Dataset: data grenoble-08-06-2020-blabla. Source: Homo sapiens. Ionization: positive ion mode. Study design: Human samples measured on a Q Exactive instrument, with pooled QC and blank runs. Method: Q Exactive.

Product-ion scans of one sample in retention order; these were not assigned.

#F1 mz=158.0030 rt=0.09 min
125.0027 100
97.0081 42
106.9923 26
55.9352 16
111.9686 16
146.9613 11
129.9790 11
78.9976 10
70.9425 10
128.9509 9
153.9559 7
88.9529 7
135.9454 5
112.1123 5
54.9477 4
72.9378 4
125.9610 3
90.9482 3

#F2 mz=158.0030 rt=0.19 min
125.0027 100
97.0081 41
106.9923 25
55.9352 16
111.9687 11
78.9977 10
146.9614 9
70.9425 8
128.9509 8
129.9790 7
153.9559 5
88.9530 5
135.9454 4
72.9378 4
112.1124 3
54.9477 3
125.9610 3
112.0759 3

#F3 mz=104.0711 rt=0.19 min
58.0660 100
104.0710 17
60.0816 5

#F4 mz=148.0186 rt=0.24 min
120.0444 100
130.0291 85
92.0502 84
130.0864 50
120.0243 40
148.0183 34

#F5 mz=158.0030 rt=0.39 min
125.0027 100
97.0081 40
106.9923 27
55.9352 13
78.9977 11
146.9614 8
111.9687 7
128.9508 6
153.9559 5
70.9425 5
129.9790 4
135.9454 4
72.9378 3
125.9611 3
88.9529 3
112.0758 3
112.1123 2
90.9482 2

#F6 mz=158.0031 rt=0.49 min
125.0027 100
97.0081 42
106.9923 25
55.9352 13
78.9977 10
146.9613 9
128.9509 7
111.9687 6
153.9560 6
129.9791 5
70.9425 4
72.9378 4
135.9455 4
125.9612 3
112.0762 3
90.9482 3
84.0450 2
112.1121 2

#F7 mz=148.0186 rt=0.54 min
130.0290 100
120.0442 100
92.0499 58
130.0870 49
97.0079 48
102.0910 40

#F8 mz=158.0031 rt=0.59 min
125.0027 100
97.0081 44
106.9923 27
55.9352 14
78.9977 10
146.9614 8
128.9509 8
111.9687 6
153.9559 6
129.9790 4
70.9425 4
135.9455 3
72.9379 3
90.9483 3
112.0761 3
112.1124 3
125.9611 3
88.9690 2

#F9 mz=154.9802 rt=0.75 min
138.0526 100
128.0193 24
137.0682 14
100.0248 10
67.0549 9
86.9933 8
105.0034 7
146.0301 7
109.1015 5
93.9854 5

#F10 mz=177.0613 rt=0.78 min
177.0610 100
159.9978 23
90.9771 14
120.0031 8
159.0138 7
54.9725 5

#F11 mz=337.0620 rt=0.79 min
337.0621 100
80.9485 73
82.9455 47
278.8932 17
204.0243 14
218.9197 14
90.9772 12
132.0033 11
279.0562 9
216.9227 6
96.9223 6
98.9194 6
203.0767 6
208.8913 5
268.8680 5
146.0191 5
138.0527 4
175.0457 4

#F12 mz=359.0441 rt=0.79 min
359.0434 100
96.9223 31
269.0482 23
232.8964 12
62.9825 10
132.0032 9
199.9906 8
301.0381 7
204.0244 6
112.8960 6
114.8933 5
255.0328 4
287.0591 4
146.0189 3
191.0401 3
257.0480 3
80.9484 2
315.0525 2

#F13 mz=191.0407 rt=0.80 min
191.0403 100
173.0298 14
62.9825 4
122.9250 2
134.0186 1

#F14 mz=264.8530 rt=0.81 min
98.9758 100
80.9485 86
158.9965 54
177.0070 42
116.9862 42
162.9914 37
144.9808 31
207.0142 31
82.9455 25
205.0019 21
84.9603 16
223.0123 13
191.0401 13
205.0684 11
134.9965 9
104.1075 6
206.8938 6
219.0178 5

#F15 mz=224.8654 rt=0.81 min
104.9927 100
116.9926 15
98.9194 11
96.9222 10
135.0029 10
62.9825 5
165.0135 5
164.9300 3
80.9485 2

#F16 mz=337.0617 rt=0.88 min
337.0616 100
204.0243 13
132.0032 10
279.0561 9
203.0765 7
146.0189 5
175.0453 4
178.0085 4
138.0527 3
233.0506 3
62.9826 3
247.0661 2
217.0561 2
221.0870 2
261.0459 2
160.0347 1
164.0291 1
221.0515 1

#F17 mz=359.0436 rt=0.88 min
359.0434 100
269.0483 23
62.9825 11
199.9905 8
132.0032 7
301.0381 7
204.0242 6
255.0327 4
146.0189 4
287.0591 4
257.0487 4
138.0525 2
175.0449 2
134.0190 1
243.0325 1
160.0346 1
315.0547 1
226.0074 1

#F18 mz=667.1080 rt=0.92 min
667.1057 100
375.0151 55
315.0795 25
331.0529 7
285.0218 2
303.0309 2
353.0343 2
205.9705 1
331.0179 1

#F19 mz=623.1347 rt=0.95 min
623.1348 100
331.0464 42
287.0547 38
243.0651 23
305.0654 20
56.9656 19
225.0545 16
269.0440 10
261.0755 7
199.0752 6
164.0231 3
201.0540 3
217.0859 3
125.1075 3
72.9603 3
142.0175 2
144.0330 2
128.0022 2

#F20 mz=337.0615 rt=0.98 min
337.0616 100
204.0244 13
132.0033 11
279.0561 9
203.0766 6
146.0189 5
138.0526 4
175.0456 4
178.0086 3
62.9826 3
233.0505 3
217.0564 2
221.0876 2
247.0665 2
164.0294 2
221.0510 1
160.0345 1
189.0609 1

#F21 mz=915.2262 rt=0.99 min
623.1351 100
331.0481 81
287.0548 30
243.0651 18
305.0652 17
225.0542 12
56.9656 10
269.0447 8
199.0753 6
261.0769 3
349.0558 3
217.0856 3
164.0224 2
125.1073 2

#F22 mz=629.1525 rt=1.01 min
337.0614 100
629.1515 65
315.0795 15
204.0243 10
279.0562 8
132.0032 8
203.0764 6
247.0659 4
175.0453 4
178.0084 3
146.0189 3
138.0528 3
217.0554 3
261.0453 2
233.0509 2
221.0879 2

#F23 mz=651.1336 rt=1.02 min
651.1334 100
315.0798 82
359.0433 52
269.0483 19
199.9906 7
287.0589 7
62.9825 5
132.0032 5
301.0380 5
182.0425 5
204.0245 4
257.0481 3
255.0331 2
257.0749 2
146.0191 2
160.0604 2
138.0521 2

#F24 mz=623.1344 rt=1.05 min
623.1345 100
287.0547 35
331.0455 35
243.0650 21
305.0649 18
225.0543 16
56.9656 16
269.0441 10
199.0752 7
261.0759 5
164.0231 3
125.1072 3
217.0854 3
142.0172 2
72.9603 2
128.0018 2
181.0645 2
201.0537 2

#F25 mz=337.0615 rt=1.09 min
337.0615 100
204.0244 13
132.0032 12
279.0560 10
203.0766 7
146.0187 5
175.0453 5
178.0089 4
138.0525 4
62.9825 3
217.0557 3
233.0507 3
221.0878 2
164.0291 2
247.0664 2
261.0458 2
189.0608 1
160.0340 1

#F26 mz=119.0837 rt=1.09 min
73.0848 100
72.0815 30
56.0584 13
55.0551 5

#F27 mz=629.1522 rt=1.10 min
337.0615 100
629.1516 62
315.0795 14
204.0244 11
279.0561 8
132.0033 8
203.0767 6
247.0667 3
146.0189 3
175.0451 3
233.0504 3
178.0085 3
138.0528 3

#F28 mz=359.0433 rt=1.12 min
359.0433 100
269.0482 26
62.9825 10
199.9905 10
132.0033 8
301.0379 7
204.0242 7
287.0588 5
255.0324 5
257.0494 4
146.0188 4
138.0526 2
134.0192 2
315.0536 2
226.0070 2
341.3045 2
162.0499 2
243.0325 1

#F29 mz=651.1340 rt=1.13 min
651.1331 100
315.0797 84
359.0430 50
269.0481 17
199.9903 7
62.9825 5
287.0581 5
182.0419 5
132.0034 5
301.0388 4
204.0235 4
255.0336 4
257.0478 2
257.0745 2
146.0191 2

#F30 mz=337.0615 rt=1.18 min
337.0615 100
204.0242 14
132.0033 12
279.0563 10
203.0764 6
146.0190 5
175.0452 4
178.0084 3
138.0525 3
217.0558 3
233.0507 3
62.9824 3
221.0871 3
247.0663 2
261.0458 2
164.0291 2
160.0341 2
221.0507 1

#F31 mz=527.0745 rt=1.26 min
191.0175 100
377.0433 35
359.0429 31
245.0364 28
334.0381 11
227.0260 6
358.9971 5
352.0467 5
138.1475 3
182.9520 2
158.9128 2

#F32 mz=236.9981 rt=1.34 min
132.9872 100
236.9980 56
103.0134 23
62.9825 15
147.0028 14
102.0554 8
131.0080 5
56.0504 5
156.9868 3
162.0651 3
176.9769 3
218.9879 3
174.9980 3
190.9929 3
104.0598 3
219.0865 3
132.0654 2

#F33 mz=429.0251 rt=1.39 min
236.9980 100
132.9872 36
331.0444 12
103.0133 7
147.0031 4
287.0540 4
81.0704 3
156.9865 2
62.9824 2
56.9656 2

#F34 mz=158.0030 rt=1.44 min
125.0027 100
97.0081 42
106.9923 28
78.9976 11
112.0761 3
84.0449 3
112.1122 3

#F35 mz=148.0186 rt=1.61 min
102.0552 100
84.0449 90
131.0536 81
120.0549 75
130.0287 64
85.0849 58
120.0443 54
102.0913 53
85.0481 43
92.0501 36
68.9134 35
73.0848 35
58.0658 31
120.0811 31
124.1620 29

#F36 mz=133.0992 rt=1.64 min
87.1003 100
86.0970 24
70.0740 13
69.0706 4

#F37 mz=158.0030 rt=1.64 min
125.0027 100
97.0081 42
106.9923 24
78.9977 10
112.1124 9
112.0761 4
55.9352 4
86.0970 3
84.0451 3
69.0707 2

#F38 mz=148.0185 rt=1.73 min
84.0448 100
102.0559 66
130.0289 54
120.0555 48
92.0499 46
131.0532 43
85.0486 42
102.0918 42
74.0241 37
57.0313 32

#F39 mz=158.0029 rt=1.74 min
125.0027 100
97.0081 41
106.9923 24
78.9976 11
112.1124 5
55.9352 3
112.0760 3
84.0449 2
146.9610 2

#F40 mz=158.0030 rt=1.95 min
125.0026 100
97.0080 42
106.9922 24
78.9977 11
112.1124 10
112.0759 5
55.9352 4
84.0448 4
56.0503 4
146.9615 3
111.9685 3
72.9378 3
86.0970 2
102.0554 2
129.9790 2
70.0659 2
70.9426 2

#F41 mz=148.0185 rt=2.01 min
120.0559 100
130.0284 72
85.0482 67
84.0452 66
102.0552 66
97.0079 60
102.0914 60
58.0658 59
120.0446 58
116.9613 52
120.0806 51
131.0544 48
92.0499 41
65.0432 39

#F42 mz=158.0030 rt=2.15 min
125.0027 100
97.0081 41
106.9923 25
78.9976 10
55.9352 5
146.9615 4
128.9509 3
112.1123 3
112.0759 3
153.9561 2
111.9684 2
70.9425 2

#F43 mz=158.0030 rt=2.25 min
125.0027 100
97.0081 40
106.9923 24
78.9977 10
55.9353 6
128.9508 3
146.9612 3
112.1123 3
112.0763 3
111.9688 2
84.0450 2
153.9560 2

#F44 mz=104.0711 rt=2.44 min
58.0660 100
104.0711 12
60.0816 7

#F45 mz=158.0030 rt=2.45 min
125.0027 100
97.0081 43
106.9923 23
55.9352 10
78.9976 9
146.9613 6
112.0759 5
111.9686 5
112.1123 5
128.9509 4
84.0450 3
153.9556 3
70.9426 3
129.9789 3
72.9379 3
60.0450 2
135.9454 2

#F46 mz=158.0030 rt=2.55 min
125.0026 100
97.0080 41
106.9922 24
78.9976 10
55.9352 7
146.9614 5
112.0759 4
112.1123 4
128.9507 4
111.9685 3
84.0450 3
70.9425 3
72.9379 3
129.9791 3
153.9557 2

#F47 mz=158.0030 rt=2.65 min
125.0026 100
97.0080 40
106.9922 24
78.9976 10
55.9352 7
146.9615 5
130.0651 4
111.9687 4
128.9508 3
112.0759 3
112.1124 3
84.0449 3
153.9559 3
70.9425 2
129.9787 2

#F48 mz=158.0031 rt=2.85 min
125.0027 100
97.0081 41
106.9923 25
78.9977 10
55.9352 7
146.9613 6
112.0761 5
111.9689 4
153.9561 4
128.9509 4
112.1124 4
129.9789 3
84.0451 3
70.9426 3
135.9455 2
72.9378 2

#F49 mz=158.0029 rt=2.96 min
125.0027 100
97.0081 44
106.9923 23
78.9977 10
55.9352 8
146.9613 6
112.0761 6
128.9508 5
111.9687 4
153.9558 4
112.1123 3
84.0450 3
135.9455 3
129.9792 3
70.9425 3
88.9530 2
72.9378 2
130.0654 2

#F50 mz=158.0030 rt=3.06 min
125.0027 100
97.0081 42
106.9923 22
78.9976 10
55.9352 8
146.9612 6
112.0758 6
128.9508 5
111.9686 4
112.1124 4
153.9559 4
129.9789 3
70.9426 3
72.9379 3
84.0451 3
135.9457 2
70.0658 2
125.9610 2

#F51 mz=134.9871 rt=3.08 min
97.0081 100
125.0027 29
55.9352 18
78.9977 11
72.9378 7
106.9923 6
107.0494 6
125.9615 5
79.0548 5
90.9483 5
93.0703 4
107.0858 3
108.9585 2
60.9872 2

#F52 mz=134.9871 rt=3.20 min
97.0081 100
125.0027 28
55.9352 15
78.9977 13
72.9378 8
90.9483 5
107.0496 5
125.9611 5
106.9924 5
79.0548 5
93.0703 3
60.9872 3
107.9508 3
107.0859 3
108.9585 2

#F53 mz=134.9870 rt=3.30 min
97.0081 100
125.0027 30
55.9352 20
78.9977 13
72.9379 9
90.9482 8
125.9613 7
106.9923 7
107.0495 7
79.0548 5
93.0707 4
107.0860 3
108.9585 3
60.9872 3
71.9299 3
107.9506 2
89.9404 2

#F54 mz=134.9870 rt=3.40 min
97.0081 100
125.0027 28
55.9352 18
78.9977 12
72.9378 7
125.9612 7
90.9482 6
107.0495 6
106.9923 6
79.0550 5
93.0704 3
108.9586 3
107.0861 3
71.9300 2

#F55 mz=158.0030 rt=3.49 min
125.0026 100
97.0080 44
106.9923 24
78.9976 11
55.9352 10
146.9612 8
112.0759 8
128.9510 7
111.9684 7
153.9558 5
84.0449 5
112.1122 4
135.9453 4
72.9377 4
70.9423 3
129.9789 3
130.0652 3
125.9609 3

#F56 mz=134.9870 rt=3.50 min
97.0080 100
125.0026 25
55.9352 16
78.9976 12
72.9378 9
107.0495 6
125.9611 6
90.9483 6
106.9923 5
79.0549 3
107.9509 3
93.0704 3
60.9872 2
107.0856 2

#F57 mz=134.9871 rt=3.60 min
97.0081 100
125.0027 27
55.9352 16
78.9977 13
106.9922 7
72.9378 6
125.9613 6
107.0495 5
90.9482 5
79.0550 4
93.0704 3
107.9509 3
108.9587 3
71.9300 3
89.9404 2
107.0859 2
60.9873 2

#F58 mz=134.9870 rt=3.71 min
97.0081 100
125.0028 27
55.9352 19
78.9977 13
72.9379 9
106.9923 7
125.9612 6
107.0495 6
90.9482 6
93.0705 4
108.9587 3
107.9511 3
79.0549 3
107.0858 3
89.9405 3
60.9874 2
71.9300 2

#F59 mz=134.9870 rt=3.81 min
97.0081 100
125.0027 27
55.9352 16
78.9977 13
72.9379 9
106.9923 7
125.9613 7
90.9484 6
107.0496 5
93.0703 4
79.0549 3
71.9300 3
107.9510 3
89.9405 3
60.9872 3
108.9585 2
107.0858 2

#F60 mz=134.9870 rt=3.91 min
97.0081 100
125.0027 27
55.9353 16
78.9977 11
72.9379 8
90.9483 7
125.9614 6
106.9924 5
107.0496 5
107.9507 4
93.0702 4
79.0548 3
89.9404 3
71.9299 3
60.9873 2
107.0860 2

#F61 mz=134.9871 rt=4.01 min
97.0081 100
125.0027 27
55.9352 19
78.9977 12
72.9378 9
125.9615 8
90.9482 7
106.9924 6
107.0495 6
107.9511 3
93.0706 3
79.0548 3
108.9586 3
60.9872 3
89.9405 2
71.9300 2

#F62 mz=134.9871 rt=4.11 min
97.0081 100
125.0027 28
55.9353 17
78.9977 12
72.9378 8
125.9609 7
90.9482 7
107.0498 5
106.9921 5
79.0550 4
108.9584 3
60.9872 3
93.0704 3
107.9507 3
107.0859 3
89.9402 2
123.9458 2

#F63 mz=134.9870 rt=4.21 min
97.0081 100
125.0027 27
55.9352 20
78.9977 13
72.9378 10
90.9483 9
125.9611 7
107.0496 6
106.9923 6
79.0550 5
71.9300 3
107.0860 3
93.0705 3
108.9587 3
107.9508 3
60.9873 3
89.9404 2
123.9456 2

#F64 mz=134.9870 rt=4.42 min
97.0081 100
125.0027 26
55.9352 20
78.9977 12
72.9379 12
90.9482 7
125.9611 7
107.0499 5
106.9922 5
108.9587 3
107.9509 3
89.9405 3
71.9299 3
93.0704 3
79.0548 2

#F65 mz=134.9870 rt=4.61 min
97.0081 100
125.0027 27
55.9352 19
78.9977 12
72.9378 10
107.0496 8
90.9483 7
125.9613 7
106.9924 5
79.0550 4
60.9873 4
107.0860 3
93.0704 3
107.9509 3
108.9586 3
89.9404 2

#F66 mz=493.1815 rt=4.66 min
120.0810 100
166.0863 83
152.0706 11
493.1818 8
103.0546 4
131.0492 3
110.0604 2
149.0596 2

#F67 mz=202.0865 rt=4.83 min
184.0757 100
202.0862 68
156.0808 34

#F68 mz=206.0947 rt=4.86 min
189.0741 100
147.0635 52
146.0601 13
119.0689 13
145.0844 11
160.0954 7
118.0656 5
133.0844 5
171.0633 4
188.0709 3
144.0780 2

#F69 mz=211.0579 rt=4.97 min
211.0576 100
95.0859 13
128.9513 12
146.9614 12
67.9544 12
81.0704 11
119.0852 10
55.0549 9
95.0494 8
83.0495 8
67.0550 8
193.1217 7
147.1164 7
151.0753 7
71.0498 6
93.0701 6
69.0705 6
57.0705 6

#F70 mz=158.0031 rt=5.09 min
125.0027 100
97.0081 41
106.9923 26
78.9977 11
148.0184 7
112.1122 3
130.0078 3
55.9352 3
130.0652 3
120.0238 2
112.0761 2
95.0861 2

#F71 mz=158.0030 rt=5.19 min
125.0027 100
97.0081 39
106.9923 23
78.9976 10
148.0184 7
112.1124 3
130.0080 3
112.0761 3
120.0238 2
55.9353 2
97.0653 2

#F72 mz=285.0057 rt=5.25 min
267.9788 100
225.9683 65
117.0575 31
143.0728 17
285.0050 9
158.0840 5
238.9998 5
145.0521 4
211.9888 3
187.0625 3
197.9740 2
131.0730 2
169.0518 2

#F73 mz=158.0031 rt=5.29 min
125.0027 100
97.0081 43
106.9923 26
78.9977 11
148.0185 9
112.1124 4
120.0239 3
130.0080 3
112.0760 3
130.0655 2
158.0030 2

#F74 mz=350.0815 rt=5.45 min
267.0443 100
327.0654 66
309.0547 32
285.0553 30
223.0543 24
241.0653 20
350.0821 12
197.0759 11
135.0803 11
332.2297 8
283.0768 6
97.0081 4
213.0698 4
107.0861 2
281.2437 2
68.9535 2
187.0956 2
